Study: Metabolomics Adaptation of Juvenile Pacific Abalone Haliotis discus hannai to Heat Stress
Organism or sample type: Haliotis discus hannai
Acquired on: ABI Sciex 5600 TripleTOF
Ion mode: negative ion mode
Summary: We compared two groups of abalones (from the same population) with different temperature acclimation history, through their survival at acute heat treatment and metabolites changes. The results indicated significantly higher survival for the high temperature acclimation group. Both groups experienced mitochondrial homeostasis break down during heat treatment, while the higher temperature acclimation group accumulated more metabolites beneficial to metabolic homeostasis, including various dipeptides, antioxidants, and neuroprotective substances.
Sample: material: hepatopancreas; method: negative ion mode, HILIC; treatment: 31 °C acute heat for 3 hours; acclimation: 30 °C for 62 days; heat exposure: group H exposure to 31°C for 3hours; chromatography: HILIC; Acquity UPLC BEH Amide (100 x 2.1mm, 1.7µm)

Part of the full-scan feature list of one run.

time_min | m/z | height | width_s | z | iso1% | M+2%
0.14 | 285.195 | 5.5e3 | 25 | 1 | 19 | -
0.28 | 248.092 | 3.1e3 | 23 | 2 | 38 | -
0.29 | 281.262 | 3.6e3 | 10 | - | - | -
0.29 | 451.350 | 3.5e3 | 16 | 1 | 33 | -
0.31 | 200.021 | 2.5e3 | 3 | - | - | -
0.32 | 282.084 | 5.0e4 | 2 | 2 | 28 | -
0.32 | 313.892 | 2.2e4 | 2 | - | - | -
0.32 | 314.890 | 1.8e4 | 2 | - | - | -
0.32 | 312.894 | 1.0e4 | 2 | - | - | -
0.32 | 284.082 | 9.7e3 | 2 | - | - | -
0.32 | 283.584 | 8.9e3 | 2 | - | - | -
0.32 | 276.073 | 3.1e3 | 2 | - | - | -
0.34 | 666.095 | 6.0e4 | 3 | 1 | 45 | 14
0.34 | 205.065 | 2.2e3 | 5 | - | - | -
0.35 | 355.213 | 1.8e5 | 2 | 1 | 18 | -
0.35 | 98.954 | 4.0e4 | 3 | - | - | -
0.37 | 248.985 | 1.6e5 | 6 | 1 | 2 | -
0.37 | 692.158 | 4.9e4 | 2 | 1 | 42 | -
0.37 | 548.829 | 4.2e4 | 2 | - | - | -
0.37 | 231.008 | 4.0e4 | 2 | - | - | -
0.37 | 251.050 | 3.6e4 | 2 | - | - | -
0.37 | 369.191 | 3.5e4 | 2 | 1 | 23 | -
0.37 | 550.827 | 3.2e4 | 2 | - | - | -
0.37 | 274.910 | 2.3e4 | 3 | - | - | -
0.37 | 546.833 | 1.7e4 | 2 | - | - | -
0.37 | 272.913 | 1.5e4 | 2 | - | - | -
0.37 | 552.824 | 1.4e4 | 2 | - | - | -
0.37 | 66.013 | 8.5e3 | 3 | - | - | -
0.37 | 793.574 | 2.7e3 | 5 | - | - | -
0.37 | 233.932 | 2.1e3 | 3 | - | - | -
0.38 | 321.228 | 1.0e5 | 2 | - | - | -
0.38 | 187.017 | 3.4e4 | 2 | - | - | -
0.38 | 135.978 | 2.8e4 | 3 | - | - | -
0.38 | 421.246 | 2.7e4 | 2 | - | - | -
0.38 | 371.207 | 1.5e4 | 4 | - | - | -
0.38 | 357.192 | 8.0e3 | 4 | - | - | -
0.38 | 201.032 | 7.7e3 | 2 | - | - | -
0.38 | 197.031 | 5.2e3 | 2 | - | - | -
0.38 | 93.039 | 4.9e3 | 4 | - | - | -
0.39 | 265.162 | 5.1e6 | 3 | 1 | 9 | 4
0.39 | 293.193 | 1.6e6 | 3 | 1 | 12 | 3
0.39 | 309.190 | 1.2e6 | 3 | 1 | 13 | -
0.39 | 337.223 | 2.0e5 | 3 | - | - | -
0.39 | 169.059 | 1.2e4 | 4 | - | - | -
0.39 | 465.324 | 1.1e4 | 4 | - | - | -
0.39 | 528.952 | 1.1e4 | 4 | - | - | -
0.39 | 264.343 | 7.7e3 | 2 | - | - | -
0.39 | 555.329 | 6.8e3 | 3 | - | - | -
0.39 | 489.310 | 6.2e3 | 3 | - | - | -
0.39 | 471.079 | 4.7e3 | 4 | - | - | -
0.39 | 461.312 | 4.6e3 | 4 | - | - | -
0.39 | 228.007 | 2.8e3 | 7 | - | - | -
0.40 | 307.174 | 7.2e4 | 3 | 1 | 15 | -
0.40 | 473.307 | 4.4e4 | 4 | 1 | 32 | -
0.40 | 176.994 | 2.5e4 | 2 | - | - | -
0.40 | 209.094 | 1.8e4 | 2 | - | - | -
0.40 | 385.189 | 1.2e4 | 4 | - | - | -
0.40 | 479.305 | 1.1e4 | 3 | - | - | -
0.40 | 183.013 | 1.0e4 | 2 | - | - | -
0.40 | 294.080 | 4.2e3 | 3 | - | - | -
0.40 | 839.608 | 2.9e3 | 3 | - | - | -
0.40 | 363.049 | 2.6e3 | 4 | - | - | -
0.40 | 811.583 | 2.2e3 | 4 | - | - | -
0.41 | 126.911 | 4.7e6 | 3 | - | - | -
0.41 | 397.246 | 4.0e5 | 2 | 1 | 21 | -
0.41 | 380.733 | 1.8e5 | 3 | - | - | -
0.41 | 425.277 | 8.5e4 | 2 | - | - | -
0.41 | 279.140 | 5.1e4 | 3 | 1 | 19 | -
0.41 | 403.049 | 4.3e4 | 3 | 1 | 26 | -
0.41 | 285.018 | 2.7e4 | 14 | 1 | 17 | -
0.41 | 349.891 | 1.9e4 | 3 | - | - | -
0.41 | 277.164 | 1.3e4 | 3 | - | - | -
0.41 | 450.797 | 9.1e3 | 3 | - | - | -
0.41 | 181.060 | 7.8e3 | 3 | - | - | -
0.41 | 424.198 | 6.9e3 | 3 | - | - | -
0.41 | 813.594 | 6.6e3 | 3 | - | - | -
0.41 | 410.921 | 6.4e3 | 9 | - | - | -
0.41 | 387.205 | 4.5e3 | 3 | - | - | -
0.42 | 339.218 | 1.3e7 | 3 | 1 | 18 | 3
0.42 | 417.230 | 9.3e4 | 3 | - | - | -
0.42 | 275.073 | 8.5e4 | 3 | 1 | 12 | -
0.42 | 213.973 | 7.0e4 | 2 | - | - | -
0.42 | 687.407 | 2.0e4 | 3 | 1 | 34 | -
0.42 | 400.201 | 1.7e4 | 3 | - | - | -
0.42 | 359.162 | 9.7e3 | 3 | - | - | -
0.42 | 386.182 | 8.6e3 | 2 | - | - | -
0.42 | 410.181 | 5.4e3 | 3 | - | - | -
0.42 | 481.318 | 5.4e3 | 3 | - | - | -
0.42 | 455.304 | 4.3e3 | 3 | - | - | -
0.42 | 158.919 | 3.9e3 | 7 | - | - | -
0.42 | 558.347 | 3.5e3 | 4 | - | - | -
0.42 | 322.158 | 2.3e3 | 3 | - | - | -
0.43 | 325.200 | 1.3e7 | 3 | 1 | 16 | 3
0.43 | 311.184 | 1.3e7 | 3 | 1 | 16 | 3
0.43 | 441.273 | 1.7e5 | 3 | 1 | 22 | -
0.43 | 328.199 | 8.0e4 | 3 | - | - | -
0.43 | 403.213 | 2.9e4 | 3 | - | - | -
0.43 | 278.861 | 2.4e4 | 2 | - | - | -
0.43 | 280.859 | 1.2e4 | 3 | - | - | -
0.43 | 651.407 | 1.2e4 | 3 | - | - | -
0.43 | 427.126 | 9.5e3 | 4 | - | - | -
0.43 | 571.321 | 8.6e3 | 4 | - | - | -
0.43 | 514.341 | 8.4e3 | 3 | - | - | -
0.43 | 660.378 | 7.0e3 | 3 | - | - | -
0.43 | 407.204 | 7.0e3 | 3 | - | - | -
0.43 | 345.146 | 6.7e3 | 3 | - | - | -
0.43 | 477.146 | 6.6e3 | 5 | - | - | -
0.43 | 464.131 | 5.4e3 | 4 | - | - | -
0.43 | 287.109 | 5.3e3 | 3 | - | - | -
0.43 | 495.305 | 4.6e3 | 6 | - | - | -
0.43 | 444.079 | 4.5e3 | 3 | - | - | -
0.43 | 453.069 | 3.1e3 | 3 | - | - | -
0.44 | 297.168 | 3.8e6 | 3 | 1 | 14 | 3
0.44 | 485.304 | 1.3e5 | 3 | 1 | 25 | -
0.44 | 323.182 | 9.9e4 | 3 | 1 | 28 | -
0.44 | 249.092 | 9.4e4 | 2 | - | - | -
0.44 | 337.201 | 8.2e4 | 3 | - | - | -
0.44 | 229.065 | 6.0e4 | 3 | - | - | -
0.44 | 281.157 | 3.1e4 | 2 | - | - | -
0.44 | 449.112 | 1.1e4 | 3 | - | - | -
0.44 | 254.027 | 1.0e4 | 3 | - | - | -
0.44 | 572.799 | 9.2e3 | 2 | - | - | -
0.44 | 396.164 | 4.2e3 | 4 | - | - | -
0.44 | 500.129 | 3.8e3 | 6 | - | - | -
0.44 | 152.008 | 2.3e3 | 6 | - | - | -
0.44 | 375.180 | 2.2e3 | 3 | - | - | -
0.45 | 119.982 | 8.2e5 | 3 | - | - | -
0.45 | 353.197 | 4.6e5 | 3 | 1 | 21 | -
0.45 | 79.961 | 2.1e5 | 3 | - | - | -
0.45 | 112.991 | 1.1e5 | 2 | - | - | -
0.45 | 309.169 | 8.8e4 | 2 | - | - | -
0.45 | 68.999 | 7.4e4 | 2 | - | - | -
0.45 | 255.082 | 7.3e4 | 3 | - | - | -
0.45 | 111.953 | 5.5e4 | 3 | - | - | -
0.45 | 247.052 | 4.8e4 | 3 | - | - | -
0.45 | 466.115 | 2.3e4 | 3 | - | - | -
0.45 | 473.115 | 2.1e4 | 3 | - | - | -
0.45 | 475.091 | 1.1e4 | 4 | 1 | 28 | -
0.45 | 351.176 | 8.7e3 | 4 | - | - | -
0.45 | 489.110 | 7.7e3 | 3 | - | - | -
0.45 | 81.957 | 6.1e3 | 3 | - | - | -
0.45 | 569.127 | 3.5e3 | 3 | - | - | -
0.45 | 281.996 | 2.2e3 | 5 | - | - | -
0.46 | 459.099 | 1.1e5 | 3 | 1 | 25 | -
0.46 | 236.109 | 8.7e4 | 2 | - | - | -
0.46 | 163.048 | 6.0e4 | 3 | 1 | 11 | -
0.46 | 529.332 | 5.4e4 | 2 | - | - | -
0.46 | 295.151 | 5.1e4 | 3 | - | - | -
0.46 | 509.115 | 1.7e4 | 3 | 1 | 29 | -
0.46 | 189.006 | 1.7e4 | 3 | - | - | -
0.46 | 91.059 | 1.5e4 | 2 | - | - | -
0.46 | 448.092 | 1.4e4 | 2 | - | - | -
0.46 | 533.117 | 1.1e4 | 5 | - | - | -
0.46 | 486.115 | 5.4e3 | 4 | - | - | -
0.46 | 342.062 | 4.3e3 | 5 | - | - | -
0.46 | 199.179 | 3.8e3 | 8 | - | - | -
0.46 | 547.131 | 3.3e3 | 3 | - | - | -
0.46 | 263.000 | 3.3e3 | 10 | - | - | -
0.46 | 579.329 | 3.1e3 | 3 | - | - | -
0.46 | 334.092 | 2.4e3 | 4 | - | - | -
0.48 | 528.954 | 1.2e5 | 3 | 1 | 18 | -
0.48 | 129.062 | 1.1e5 | 3 | - | - | -
0.48 | 227.050 | 7.4e4 | 2 | - | - | -
0.48 | 199.457 | 4.1e4 | 3 | - | - | -
0.48 | 198.457 | 3.9e4 | 3 | - | - | -
0.48 | 559.359 | 2.5e4 | 3 | - | - | -
0.48 | 465.109 | 2.2e4 | 2 | - | - | -
0.48 | 399.312 | 1.9e4 | 2 | - | - | -
0.48 | 281.136 | 1.6e4 | 2 | - | - | -
0.48 | 203.023 | 1.6e4 | 3 | - | - | -
0.48 | 373.105 | 1.4e4 | 2 | - | - | -
0.48 | 469.316 | 1.2e4 | 2 | 1 | 34 | -
0.48 | 515.128 | 1.1e4 | 5 | - | - | -
0.48 | 502.143 | 1.1e4 | 4 | - | - | -
0.48 | 369.044 | 9.1e3 | 4 | - | - | -
0.48 | 513.148 | 7.7e3 | 4 | - | - | -
0.48 | 192.990 | 6.6e3 | 3 | - | - | -
0.48 | 156.073 | 6.1e3 | 2 | - | - | -
0.48 | 364.047 | 5.4e3 | 7 | - | - | -
0.48 | 701.440 | 4.1e3 | 4 | - | - | -
0.48 | 172.966 | 2.4e3 | 5 | - | - | -
0.49 | 147.019 | 4.0e4 | 3 | - | - | -
0.49 | 328.045 | 3.4e4 | 3 | 1 | 21 | -
0.49 | 190.974 | 3.0e4 | 2 | - | - | -
0.49 | 367.175 | 2.7e4 | 4 | 1 | 22 | -
0.49 | 99.013 | 2.1e4 | 3 | - | - | -
0.49 | 501.111 | 2.1e4 | 5 | - | - | -
0.49 | 451.093 | 1.8e4 | 3 | - | - | -
0.49 | 340.046 | 1.6e4 | 4 | 1 | 26 | -
0.49 | 82.958 | 1.4e4 | 3 | - | - | -
0.49 | 237.091 | 9.9e3 | 4 | - | - | -
0.49 | 499.129 | 9.1e3 | 6 | - | - | -
0.49 | 176.994 | 6.9e3 | 3 | - | - | -
0.49 | 393.175 | 4.8e3 | 2 | - | - | -
0.49 | 155.035 | 3.8e3 | 7 | - | - | -
0.49 | 139.014 | 3.6e3 | 3 | - | - | -
0.49 | 506.323 | 3.4e3 | 7 | - | - | -
0.49 | 330.025 | 2.6e3 | 7 | - | - | -
0.49 | 306.234 | 2.2e3 | 3 | - | - | -
0.50 | 355.213 | 1.7e5 | 4 | 1 | 19 | -
0.50 | 321.190 | 7.0e4 | 2 | - | - | -
0.50 | 301.232 | 5.0e4 | 6 | - | - | -
0.50 | 291.215 | 2.2e4 | 3 | - | - | -
0.50 | 470.126 | 1.5e4 | 5 | - | - | -
0.50 | 182.000 | 1.2e4 | 3 | - | - | -
0.50 | 303.107 | 1.1e4 | 2 | - | - | -
0.50 | 354.025 | 1.1e4 | 4 | - | - | -
0.50 | 304.042 | 9.1e3 | 2 | - | - | -
0.50 | 242.018 | 8.4e3 | 2 | - | - | -
0.50 | 376.235 | 5.4e3 | 3 | - | - | -
0.50 | 257.021 | 4.2e3 | 14 | - | - | -
0.50 | 487.327 | 3.7e3 | 4 | - | - | -
0.50 | 271.131 | 3.5e3 | 3 | - | - | -
0.51 | 314.028 | 1.7e5 | 3 | 1 | 15 | -
0.51 | 421.063 | 1.7e5 | 5 | 1 | 18 | 4
0.51 | 487.094 | 6.5e4 | 3 | - | - | -
0.51 | 213.033 | 4.9e4 | 4 | - | - | -
0.51 | 465.074 | 3.8e4 | 2 | - | - | -
0.51 | 275.182 | 2.7e4 | 4 | - | - | -
0.51 | 165.049 | 1.5e4 | 4 | - | - | -
0.51 | 474.111 | 1.4e4 | 5 | - | - | -
0.51 | 149.016 | 1.2e4 | 4 | - | - | -
0.51 | 481.105 | 9.4e3 | 4 | 1 | 34 | -
0.51 | 225.037 | 4.7e3 | 5 | - | - | -
0.51 | 229.166 | 3.9e3 | 4 | - | - | -
0.51 | 483.298 | 3.7e3 | 5 | - | - | -
0.51 | 665.494 | 3.4e3 | 3 | - | - | -
0.51 | 451.351 | 2.6e3 | 5 | - | - | -
0.51 | 214.155 | 2.4e3 | 5 | - | - | -
0.51 | 475.327 | 2.3e3 | 8 | - | - | -
0.52 | 341.196 | 9.6e4 | 3 | 1 | 21 | -
0.52 | 257.951 | 1.2e4 | 12 | - | - | -
0.52 | 467.089 | 1.2e4 | 5 | 1 | 28 | -
0.52 | 577.249 | 8.9e3 | 2 | - | - | -
0.52 | 246.030 | 7.0e3 | 5 | - | - | -
0.52 | 636.461 | 3.7e3 | 3 | - | - | -
0.52 | 299.041 | 3.0e3 | 5 | - | - | -
0.52 | 335.165 | 2.8e3 | 3 | - | - | -
0.54 | 309.296 | 3.3e5 | 2 | - | - | -
0.54 | 199.016 | 1.6e5 | 2 | 1 | 7 | -
0.54 | 657.449 | 9.3e4 | 2 | - | - | -
0.54 | 223.039 | 4.6e4 | 6 | - | - | -
0.54 | 327.179 | 3.2e4 | 4 | 1 | 19 | -
0.54 | 239.071 | 2.3e4 | 5 | - | - | -
0.54 | 460.333 | 1.6e4 | 2 | - | - | -
0.54 | 531.264 | 1.4e4 | 3 | - | - | -
0.54 | 259.131 | 1.1e4 | 4 | - | - | -
0.54 | 224.039 | 1.1e4 | 5 | - | - | -
0.54 | 491.090 | 9.1e3 | 3 | 1 | 23 | -
0.54 | 730.567 | 7.9e3 | 2 | - | - | -
0.54 | 477.073 | 7.4e3 | 5 | 1 | 25 | -
0.54 | 221.164 | 7.2e3 | 3 | - | - | -
0.54 | 547.262 | 6.8e3 | 2 | - | - | -
0.54 | 517.142 | 5.8e3 | 4 | - | - | -
0.54 | 450.108 | 4.7e3 | 4 | - | - | -
0.54 | 564.262 | 4.2e3 | 3 | - | - | -
0.54 | 453.070 | 3.9e3 | 2 | - | - | -
0.54 | 302.029 | 3.9e3 | 6 | - | - | -
0.54 | 704.491 | 2.7e3 | 5 | - | - | -
0.54 | 613.413 | 2.6e3 | 4 | - | - | -
0.54 | 561.242 | 2.3e3 | 5 | - | - | -
0.55 | 303.248 | 1.9e5 | 3 | 1 | 21 | -
0.55 | 281.263 | 1.8e5 | 3 | - | - | -
0.55 | 415.327 | 1.1e5 | 2 | - | - | -
0.55 | 435.297 | 1.1e5 | 2 | 1 | 25 | -
0.55 | 110.981 | 7.8e4 | 3 | - | - | -
0.55 | 413.267 | 6.0e4 | 3 | - | - | -
0.55 | 285.236 | 5.5e4 | 4 | - | - | -
0.55 | 391.267 | 5.3e4 | 4 | - | - | -
0.55 | 207.021 | 4.9e4 | 3 | 1 | 12 | -
0.55 | 279.247 | 3.6e4 | 3 | 1 | 20 | -
0.55 | 307.280 | 3.2e4 | 3 | - | - | -
0.55 | 369.191 | 2.5e4 | 8 | 1 | 23 | -
0.55 | 331.279 | 1.9e4 | 4 | - | - | -
0.55 | 256.249 | 1.5e4 | 7 | - | - | -
0.55 | 317.230 | 1.3e4 | 5 | - | - | -
0.55 | 393.280 | 9.5e3 | 3 | - | - | -
0.55 | 315.212 | 8.5e3 | 4 | - | - | -
0.55 | 359.203 | 7.4e3 | 4 | - | - | -
0.56 | 153.988 | 3.3e5 | 2 | - | - | -
0.56 | 80.969 | 7.2e4 | 2 | - | - | -
0.56 | 125.102 | 3.3e4 | 2 | - | - | -
0.56 | 169.094 | 2.8e4 | 2 | - | - | -
0.56 | 433.090 | 2.4e4 | 3 | - | - | -
0.56 | 155.984 | 1.4e4 | 3 | - | - | -
0.56 | 151.084 | 1.1e4 | 2 | - | - | -
0.56 | 387.295 | 1.0e4 | 2 | - | - | -
0.56 | 146.973 | 9.7e3 | 3 | - | - | -
0.56 | 253.230 | 9.2e3 | 8 | - | - | -
0.56 | 275.215 | 8.9e3 | 4 | - | - | -
0.57 | 61.991 | 2.7e6 | 5 | - | - | -
0.57 | 63.995 | 1.6e4 | 5 | - | - | -
0.57 | 296.962 | 1.4e4 | 3 | - | - | -
0.57 | 514.349 | 8.5e3 | 8 | 1 | 37 | -
0.57 | 256.002 | 7.7e3 | 2 | - | - | -
0.57 | 349.889 | 6.3e3 | 4 | - | - | -
0.57 | 62.988 | 5.7e3 | 5 | - | - | -
0.57 | 748.510 | 2.3e3 | 7 | - | - | -
0.58 | 385.040 | 2.3e4 | 4 | 1 | 21 | -
0.58 | 225.996 | 7.8e3 | 4 | - | - | -
0.58 | 694.473 | 4.6e3 | 3 | - | - | -
0.58 | 546.350 | 4.5e3 | 3 | - | - | -
0.60 | 144.052 | 1.2e5 | 2 | - | - | -
0.60 | 416.304 | 4.2e4 | 2 | - | - | -
0.60 | 473.241 | 3.1e4 | 2 | - | - | -
0.60 | 227.212 | 2.5e4 | 5 | 1 | 16 | -
0.60 | 287.128 | 2.2e4 | 3 | - | - | -
0.60 | 188.047 | 1.8e4 | 3 | - | - | -
0.60 | 269.225 | 1.3e4 | 4 | - | - | -
0.60 | 289.070 | 7.7e3 | 3 | - | - | -
0.60 | 295.242 | 5.9e3 | 3 | - | - | -
0.60 | 131.056 | 4.7e3 | 5 | - | - | -
0.60 | 288.085 | 4.7e3 | 4 | - | - | -
0.60 | 678.473 | 4.3e3 | 7 | - | - | -
0.60 | 249.166 | 4.3e3 | 3 | - | - | -
0.60 | 344.038 | 4.2e3 | 3 | - | - | -
0.60 | 228.007 | 3.4e3 | 6 | - | - | -
0.60 | 400.266 | 3.1e3 | 4 | - | - | -
0.60 | 289.196 | 3.0e3 | 7 | - | - | -
0.61 | 410.256 | 3.9e5 | 3 | 1 | 22 | -
0.61 | 408.241 | 3.0e5 | 2 | 1 | 22 | -
0.61 | 309.036 | 1.9e5 | 3 | 1 | 21 | -
0.61 | 445.209 | 1.0e5 | 3 | 1 | 29 | -
0.61 | 250.087 | 5.0e4 | 2 | - | - | -
0.61 | 414.287 | 2.7e4 | 3 | - | - | -
0.61 | 180.041 | 2.1e4 | 3 | - | - | -
0.61 | 244.076 | 2.0e4 | 3 | - | - | -
0.61 | 355.175 | 1.7e4 | 3 | - | - | -
0.61 | 597.264 | 1.5e4 | 2 | - | - | -
0.61 | 138.026 | 1.5e4 | 3 | - | - | -
0.61 | 402.289 | 1.3e4 | 3 | - | - | -
0.61 | 241.014 | 1.1e4 | 3 | - | - | -
0.61 | 590.476 | 8.4e3 | 3 | - | - | -
0.61 | 298.127 | 5.6e3 | 3 | - | - | -
0.61 | 185.037 | 5.6e3 | 2 | - | - | -
0.61 | 195.112 | 4.7e3 | 4 | - | - | -
0.61 | 259.947 | 4.5e3 | 11 | - | - | -
0.61 | 601.251 | 4.2e3 | 3 | - | - | -
0.61 | 199.181 | 3.8e3 | 5 | - | - | -
0.61 | 149.016 | 3.7e3 | 3 | - | - | -
0.61 | 696.484 | 3.5e3 | 4 | - | - | -
0.61 | 623.283 | 2.8e3 | 3 | - | - | -
0.61 | 533.245 | 2.5e3 | 2 | - | - | -
0.61 | 574.341 | 2.3e3 | 2 | - | - | -
0.62 | 362.255 | 4.1e6 | 3 | 1 | 17 | 4
0.62 | 171.021 | 9.3e5 | 3 | 1 | 6 | 3
0.62 | 388.271 | 4.7e5 | 3 | - | - | -
0.62 | 121.035 | 3.2e5 | 2 | - | - | -
0.62 | 486.109 | 1.7e4 | 4 | - | - | -
0.62 | 447.235 | 1.2e4 | 3 | - | - | -
0.62 | 107.055 | 7.9e3 | 3 | - | - | -
0.62 | 373.220 | 6.2e3 | 4 | - | - | -
0.62 | 135.050 | 3.3e3 | 4 | - | - | -
0.62 | 665.387 | 2.6e3 | 3 | - | - | -
0.62 | 373.063 | 2.2e3 | 5 | - | - | -
0.62 | 573.337 | 2.1e3 | 5 | - | - | -
0.63 | 119.981 | 6.9e5 | 13 | - | - | -
0.63 | 174.031 | 3.0e5 | 2 | - | - | -
0.63 | 384.239 | 2.5e5 | 2 | 1 | 20 | -
0.63 | 236.071 | 1.3e5 | 2 | - | - | -
0.63 | 386.255 | 1.0e5 | 2 | - | - | -
0.63 | 417.096 | 7.8e4 | 3 | - | - | -
0.63 | 359.057 | 7.0e4 | 3 | 1 | 17 | -
0.63 | 376.270 | 4.5e4 | 2 | - | - | -
0.63 | 111.952 | 4.4e4 | 20 | - | - | -
0.63 | 615.436 | 3.6e4 | 3 | 1 | 48 | -
0.63 | 565.273 | 2.1e4 | 3 | - | - | -
0.63 | 76.973 | 2.0e4 | 4 | - | - | -
0.63 | 305.121 | 1.9e4 | 2 | - | - | -
0.63 | 493.064 | 1.4e4 | 3 | 1 | 24 | -
0.63 | 374.255 | 1.1e4 | 3 | - | - | -
0.63 | 762.574 | 1.1e4 | 3 | - | - | -
0.63 | 563.258 | 1.0e4 | 4 | - | - | -
0.63 | 187.049 | 7.9e3 | 3 | - | - | -
0.63 | 261.019 | 7.3e3 | 3 | - | - | -
0.63 | 204.990 | 7.2e3 | 3 | - | - | -
0.63 | 157.131 | 6.4e3 | 4 | - | - | -
0.63 | 225.171 | 6.2e3 | 5 | - | - | -
0.63 | 676.463 | 6.0e3 | 3 | - | - | -
0.63 | 158.068 | 5.6e3 | 5 | - | - | -
0.63 | 291.210 | 3.9e3 | 3 | - | - | -
0.63 | 225.018 | 3.4e3 | 5 | - | - | -
0.63 | 75.965 | 3.2e3 | 3 | - | - | -
0.63 | 845.640 | 3.0e3 | 4 | 1 | 60 | -
0.63 | 115.082 | 3.0e3 | 3 | - | - | -
0.63 | 155.034 | 2.9e3 | 3 | - | - | -
0.63 | 89.028 | 2.8e3 | 3 | - | - | -
0.63 | 219.186 | 2.3e3 | 3 | - | - | -
0.64 | 351.238 | 2.2e5 | 2 | 1 | 18 | -
0.64 | 79.961 | 1.9e5 | 13 | - | - | -
0.64 | 360.239 | 1.2e5 | 2 | - | - | -
0.64 | 272.109 | 5.9e4 | 2 | - | - | -
0.64 | 121.977 | 2.9e4 | 13 | - | - | -
0.64 | 214.065 | 2.9e4 | 2 | - | - | -
0.64 | 280.043 | 2.0e4 | 2 | - | - | -
0.64 | 581.273 | 1.8e4 | 4 | 1 | 55 | -
0.64 | 575.355 | 1.5e4 | 4 | 1 | 37 | -
0.64 | 179.043 | 1.1e4 | 4 | - | - | -
0.64 | 330.153 | 6.2e3 | 3 | - | - | -
0.64 | 375.203 | 3.1e3 | 4 | - | - | -
